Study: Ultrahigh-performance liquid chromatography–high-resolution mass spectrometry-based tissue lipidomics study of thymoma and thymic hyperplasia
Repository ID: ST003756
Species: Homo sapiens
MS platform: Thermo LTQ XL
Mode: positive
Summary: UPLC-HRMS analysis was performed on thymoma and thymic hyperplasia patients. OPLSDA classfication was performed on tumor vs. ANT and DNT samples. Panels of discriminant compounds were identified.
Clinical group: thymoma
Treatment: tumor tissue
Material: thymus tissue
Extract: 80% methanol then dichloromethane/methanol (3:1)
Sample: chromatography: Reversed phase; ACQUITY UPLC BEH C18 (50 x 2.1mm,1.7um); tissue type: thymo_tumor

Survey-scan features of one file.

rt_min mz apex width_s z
8.08 769.569 7.0e4 13 1
8.08 790.569 3.1e4 7 1
8.08 826.555 1.9e4 20 -
8.09 794.575 8.7e4 15 1
8.09 795.567 3.4e4 5 -
8.09 196.821 3.1e4 6 -
8.09 198.654 2.3e4 15 -
8.09 192.150 2.1e4 15 -
8.09 794.729 1.6e4 7 1
8.09 113.107 1.2e4 35 -
8.11 768.504 2.6e4 12 -
8.11 768.674 2.2e4 14 -
8.11 768.481 1.9e4 10 1
8.11 768.704 1.6e4 11 -
8.12 768.540 3.2e4 20 1
8.12 768.495 2.1e4 8 1
8.12 795.699 1.4e4 5 -
8.14 502.291 1.2e5 11 1
8.14 702.586 4.9e4 11 -
8.15 794.673 4.3e4 9 1
8.15 794.540 3.4e4 13 1
8.15 816.584 3.3e4 14 1
8.15 795.675 2.1e4 9 -
8.15 794.815 1.9e4 8 -
8.15 794.825 1.5e4 40 -
8.17 794.532 2.9e4 16 1
8.17 795.535 1.7e4 9 -
8.17 827.560 1.2e4 19 -
8.17 836.573 1.2e4 27 -
8.18 792.573 1.1e5 16 1
8.18 794.558 3.9e4 18 -
8.18 818.565 3.1e4 12 1
8.18 794.689 2.6e4 10 1
8.18 198.716 1.2e4 15 -
8.18 660.638 1.2e4 59 -
8.20 795.575 3.3e4 7 -
8.20 196.824 2.7e4 4 -
8.20 795.652 2.5e4 13 -
8.23 721.583 1.3e4 12 -
8.23 429.288 1.2e4 25 -
8.24 810.512 1.2e4 14 -
8.26 103.111 2.1e4 50 -
8.26 772.551 1.6e4 13 1
8.26 772.624 1.5e4 7 -
8.26 811.547 1.3e4 15 -
8.27 862.615 1.4e4 10 -
8.27 522.521 1.2e4 13 1
8.29 810.530 2.1e4 15 -
8.29 834.524 1.5e4 13 -
8.29 811.680 1.3e4 15 -
8.29 833.583 1.2e4 19 -
8.29 810.712 1.1e4 7 -
8.30 834.549 1.6e4 7 1
8.30 810.704 1.2e4 11 1
8.32 837.636 2.1e4 5 -
8.33 832.579 2.1e4 16 -
8.33 837.595 2.0e4 14 -
8.33 198.711 1.7e4 14 -
8.33 202.652 1.4e4 19 -
8.33 208.652 1.2e4 13 -
8.35 196.820 2.7e4 14 -
8.37 810.518 1.9e4 8 -
8.37 810.532 1.7e4 10 1
8.37 810.725 1.4e4 9 1
8.37 810.489 1.4e4 10 -
8.37 856.578 1.3e4 11 1
8.37 768.529 1.3e4 18 -
8.38 196.818 2.2e4 4 -
8.38 834.680 1.8e4 14 -
8.38 834.514 1.4e4 15 -
8.38 811.656 1.3e4 17 -
8.38 810.694 1.3e4 16 -
8.40 311.330 3.3e4 14 1
8.40 834.655 1.9e4 13 1
8.41 640.550 4.3e4 22 1
8.41 810.669 1.6e4 24 1
8.41 269.283 1.4e4 9 -
8.41 714.585 1.2e4 8 -
8.43 810.653 2.3e4 16 -
8.43 604.579 1.8e4 13 1
8.43 836.549 1.4e4 15 -
8.44 268.300 9.3e4 11 1
8.44 196.823 1.7e4 6 -
8.44 742.570 1.4e4 8 -
8.44 711.519 1.3e4 11 -
8.46 755.540 1.2e5 13 1
8.46 274.274 1.3e4 43 -
8.46 184.169 1.2e4 23 -
8.47 930.603 2.5e4 13 -
8.47 771.562 1.8e4 17 -
8.47 836.644 1.6e4 24 1
8.49 800.616 3.3e4 14 1
8.49 736.541 2.8e4 14 1
8.49 745.620 1.7e4 12 -
8.49 680.463 1.4e4 13 -
8.50 582.507 3.2e4 12 1
8.50 806.603 1.4e4 11 1
8.50 772.628 1.2e4 14 -
8.52 658.538 4.3e4 11 1
8.52 780.551 3.1e4 13 1
8.52 745.558 1.2e4 15 -
8.53 744.621 3.5e4 10 -
8.53 770.640 2.1e4 9 -
8.53 744.660 1.2e4 8 -
8.55 666.567 1.3e4 17 -
8.57 118.086 1.3e5 39 -
8.57 100.736 7.0e4 13 -
8.57 391.283 5.8e4 54 -
8.57 279.159 5.4e4 40 -
8.57 177.033 4.4e4 24 -
8.57 100.847 3.0e4 9 -
8.57 912.643 1.4e4 11 1
8.57 766.570 1.4e4 12 -
8.57 818.566 1.4e4 14 1
8.57 889.577 1.4e4 12 1
8.57 330.336 1.4e4 27 -
8.57 730.536 1.3e4 13 -
8.57 311.013 1.2e4 54 -
8.58 732.553 5.0e4 13 1
8.58 171.149 3.8e4 20 -
8.58 137.045 3.8e4 34 -
8.58 145.169 3.1e4 31 -
8.58 104.070 3.0e4 35 -
8.58 384.346 2.8e4 37 -
8.58 110.059 1.4e4 24 -
8.58 934.634 1.4e4 11 1
8.58 792.588 1.4e4 8 1
8.58 103.122 1.3e4 11 -
8.58 144.101 1.2e4 15 -
8.58 358.367 1.1e4 38 -
8.60 237.091 6.0e4 58 -
8.60 770.631 2.2e4 12 1
8.60 686.570 1.6e4 10 1
8.60 706.572 1.3e4 14 1
8.60 684.553 1.2e4 12 1
8.61 102.091 4.4e4 53 -
8.61 719.604 4.2e4 12 1
8.61 174.160 4.2e4 21 -
8.61 195.122 1.2e4 25 -
8.61 636.553 1.2e4 8 1
8.63 123.055 5.4e4 60 -
8.63 608.523 3.6e4 10 1
8.63 117.138 2.8e4 39 -
8.63 429.403 2.3e4 13 -
8.63 116.143 1.8e4 32 -
8.63 436.340 1.5e4 15 1
8.64 196.822 1.8e4 7 -
8.66 560.499 2.8e4 6 1
8.66 706.536 2.7e4 13 1
8.66 1098.009 2.0e4 6 1
8.66 130.086 1.8e4 20 -
8.66 840.574 1.4e4 12 -
8.67 794.567 1.1e5 11 1
8.67 1076.027 5.0e4 6 1
8.67 538.506 3.3e4 12 -
8.67 735.540 2.8e4 5 -
8.67 760.550 1.7e4 5 -
8.67 750.597 1.4e4 12 -
8.67 130.158 1.2e4 30 -
8.69 734.505 3.6e4 5 -
8.69 782.602 3.3e4 14 1
8.69 196.826 2.2e4 4 -
8.71 726.544 8.5e4 16 1
8.71 734.643 3.6e4 4 -
8.72 734.454 2.7e4 4 -
8.74 846.633 2.9e4 14 1
8.74 735.685 1.7e4 5 1
8.75 735.537 1.2e5 13 1
8.75 756.549 6.3e4 13 1
8.75 734.712 4.0e4 17 -
8.75 761.640 2.3e4 5 -
8.75 734.287 2.1e4 16 -
8.75 735.360 1.5e4 5 3
8.75 736.484 1.2e4 5 -
8.77 734.649 6.9e4 7 1
8.77 734.825 1.8e4 6 -
8.77 733.568 1.4e4 9 -
8.78 735.462 3.5e4 12 -
8.78 198.701 2.8e4 6 -
8.78 734.913 2.1e4 11 2
8.78 734.947 1.9e4 6 -
8.78 734.201 1.9e4 6 1
8.78 734.985 1.6e4 12 -
8.78 735.381 1.2e4 5 3
8.78 740.386 1.2e4 13 -
8.80 737.593 3.6e4 8 -
8.80 735.476 3.2e4 17 1
8.80 198.711 1.6e4 6 -
8.80 735.019 1.5e4 10 -
8.80 729.160 1.2e4 10 -
8.81 163.128 5.8e4 7 -
8.81 163.240 4.8e4 8 -
8.81 735.660 3.4e4 13 -
8.81 734.828 2.6e4 14 -
8.81 183.770 2.5e4 12 -
8.81 734.350 2.2e4 12 -
8.81 734.302 2.2e4 11 -
8.81 734.995 1.8e4 6 -
8.81 735.366 1.5e4 4 -
8.81 772.521 1.4e4 14 -
8.81 630.528 1.2e4 8 -
8.82 183.645 6.7e4 17 2
8.82 734.316 2.9e4 11 2
8.82 734.280 2.7e4 10 -
8.82 824.613 2.5e4 13 -
8.82 734.866 2.5e4 14 2
8.82 734.921 2.4e4 7 3
8.82 735.147 1.8e4 5 3
8.84 734.332 2.7e4 13 3
8.84 734.253 1.8e4 12 -
8.84 734.836 1.6e4 12 3
8.84 737.179 1.4e4 10 -
8.85 198.704 3.7e4 9 -
8.85 734.856 3.0e4 11 2
8.85 760.280 2.4e4 18 -
8.85 700.526 2.4e4 15 -
8.85 736.888 2.3e4 14 -
8.85 734.264 2.0e4 9 -
8.85 734.901 1.8e4 11 3
8.85 850.535 1.4e4 10 -
8.87 738.578 5.9e4 16 -
8.87 734.412 5.0e4 11 1
8.87 735.628 5.0e4 9 -
8.87 734.441 4.5e4 15 3
8.87 760.421 4.5e4 24 -
8.87 735.451 3.2e4 13 1
8.87 183.895 3.1e4 16 -
8.87 794.813 2.7e4 33 -
8.87 760.337 2.4e4 8 1
8.87 800.603 2.3e4 11 -
8.87 735.704 2.0e4 11 -
8.87 735.401 2.0e4 13 -
8.88 166.130 1.1e5 7 -
8.88 760.453 4.5e4 5 -
8.88 186.854 3.9e4 14 -
8.88 734.763 3.1e4 13 -
8.88 429.279 2.5e4 7 -
8.88 618.160 2.4e4 9 -
8.88 186.976 1.9e4 13 -
8.88 166.241 1.8e4 11 -
8.88 735.011 1.6e4 4 3
8.88 735.088 1.6e4 14 -
8.88 315.389 1.4e4 11 -
8.90 734.510 1.0e5 15 1
8.90 198.705 4.2e4 11 -
8.90 760.356 3.6e4 16 -
8.90 735.435 2.8e4 13 -
8.90 734.341 2.6e4 5 -
8.90 734.358 2.6e4 14 3
8.90 965.871 2.2e4 11 -
8.90 734.875 2.2e4 11 -
8.90 761.196 2.1e4 4 2
8.90 761.786 2.0e4 16 -
8.90 760.258 2.0e4 19 1
8.90 761.294 1.7e4 10 -
8.90 761.015 1.6e4 6 3
8.90 241.471 1.5e4 8 -
8.90 765.595 1.2e4 13 -
8.91 760.466 7.2e4 16 1
8.91 735.501 3.8e4 6 -
8.91 760.242 2.0e4 18 -
8.91 186.982 1.8e4 12 -
8.91 876.551 1.6e4 17 -
8.91 761.849 1.5e4 6 -
8.93 761.539 8.4e4 21 -
8.93 760.939 2.4e4 17 3
8.93 760.224 2.0e4 15 -
8.93 759.584 1.9e4 19 2
8.93 760.143 1.8e4 8 -
8.93 629.498 1.5e4 5 -
8.93 825.616 1.4e4 10 -
8.94 760.445 5.8e4 13 1
8.94 760.760 5.5e4 11 1
8.94 760.105 1.8e4 11 -
8.94 629.513 1.4e4 21 -
8.96 760.501 1.1e5 15 1
8.96 168.910 6.4e4 10 -
8.96 760.714 5.9e4 18 1
8.96 760.351 2.8e4 9 2
8.96 760.303 2.8e4 18 -
8.96 762.520 2.0e4 22 2
8.96 760.209 1.9e4 16 -
8.96 761.075 1.6e4 7 -
8.96 763.336 1.5e4 11 -
8.96 761.061 1.4e4 4 3
8.97 169.021 4.3e4 8 -
8.97 762.550 3.5e4 19 -
8.97 760.343 3.4e4 11 1
8.97 814.577 3.0e4 4 -
8.97 761.709 2.9e4 23 -
8.97 761.028 2.8e4 14 -
8.97 760.313 2.7e4 18 -
8.97 760.874 2.2e4 26 -
8.97 756.556 1.7e4 5 -
8.97 761.226 1.4e4 9 -
8.99 190.148 8.2e4 25 2
8.99 273.493 4.5e4 9 -
8.99 760.321 3.7e4 9 2
8.99 190.399 3.5e4 25 -
8.99 760.833 3.3e4 16 2
8.99 190.274 3.2e4 15 -
8.99 760.965 2.3e4 15 3
8.99 811.699 1.7e4 3 -
8.99 761.115 1.6e4 18 3
8.99 761.126 1.5e4 12 -
8.99 761.168 1.5e4 8 -
8.99 810.462 1.5e4 6 -
8.99 169.132 1.4e4 10 -
9.00 196.823 6.4e4 11 -
9.00 762.568 5.3e4 16 -
9.00 761.434 3.2e4 14 -
9.00 761.751 2.8e4 14 -
9.00 761.040 2.0e4 13 -
9.00 730.537 1.7e4 18 -
9.00 761.245 1.6e4 11 -
9.00 766.713 1.2e4 24 -
9.01 760.850 3.7e4 13 2
9.01 760.947 2.4e4 7 2
9.01 429.275 2.4e4 10 -
9.01 761.234 2.1e4 12 2
9.01 196.742 2.0e4 23 -
9.01 760.231 1.5e4 15 -
9.01 762.720 1.3e4 14 -
9.03 760.509 1.2e5 20 1
9.03 760.694 7.8e4 19 1
9.03 761.482 5.0e4 9 -
9.03 760.382 3.1e4 18 3
9.03 198.714 2.6e4 8 -
9.03 761.194 2.5e4 11 2
9.03 760.989 2.3e4 12 3
9.03 762.808 1.8e4 7 -
9.03 760.973 1.8e4 23 3
9.03 618.156 1.8e4 5 -
9.03 761.772 1.5e4 9 -
9.03 760.179 1.4e4 9 -
9.03 651.508 1.3e4 10 -
9.03 241.469 1.1e4 5 -
9.04 760.679 1.0e5 18 1
9.04 760.486 9.9e4 19 1
9.04 761.645 8.6e4 14 -
9.04 760.437 6.6e4 18 1
9.04 760.729 6.1e4 17 -
9.04 811.674 5.5e4 14 -
9.04 198.707 4.1e4 19 -
9.04 761.678 3.9e4 20 1
9.04 810.438 3.7e4 15 3
9.04 174.467 3.4e4 11 -
9.04 761.000 2.9e4 12 -
9.04 196.370 2.1e4 13 -
9.04 760.921 2.0e4 24 2
9.04 761.093 1.8e4 17 3
9.04 811.766 1.6e4 16 -
9.04 889.647 1.5e4 26 -
9.06 811.566 1.2e5 16 -
9.06 174.578 3.4e4 11 -
9.06 202.903 3.1e4 18 -
9.06 811.739 2.5e4 3 -
9.06 760.327 2.5e4 11 -
9.06 760.884 2.3e4 20 2
9.06 760.270 2.2e4 17 -
9.06 760.931 2.2e4 18 -
9.06 196.902 2.1e4 23 -
9.06 761.201 1.8e4 5 -
9.06 198.698 1.6e4 16 -
9.06 196.382 1.5e4 13 -
9.06 760.975 1.4e4 12 -
9.06 315.388 1.3e4 5 -
9.06 174.689 1.2e4 8 -
9.07 810.494 7.0e4 13 1
9.07 810.706 6.6e4 13 1
9.07 810.718 5.2e4 11 1
9.07 761.527 5.1e4 9 1
9.07 810.429 3.7e4 7 3
9.07 760.840 3.1e4 21 -
9.07 760.287 2.5e4 11 2
9.07 760.910 2.4e4 19 2
9.07 810.937 2.1e4 11 2
9.07 760.987 2.0e4 6 -
9.07 836.577 2.0e4 15 -
9.07 810.357 1.5e4 15 -
9.07 798.538 1.5e4 23 -
9.07 810.172 1.4e4 6 -
9.07 190.792 1.2e4 14 -
9.09 760.662 1.2e5 14 -
9.09 764.593 9.1e4 23 -
9.09 760.687 8.6e4 16 1
9.09 811.530 6.2e4 11 -
9.09 760.704 6.1e4 22 -
9.09 564.533 4.3e4 15 1
9.09 196.251 3.6e4 14 -
9.09 760.295 2.0e4 20 -
9.09 821.619 2.0e4 13 -
9.10 814.607 7.3e4 13 -
9.10 196.821 6.9e4 10 -
9.10 760.476 6.4e4 16 1
9.10 202.652 6.2e4 17 -
9.10 283.741 5.9e4 30 -
9.10 760.806 3.4e4 21 -
9.10 811.484 2.8e4 7 -
9.10 429.270 2.7e4 4 -
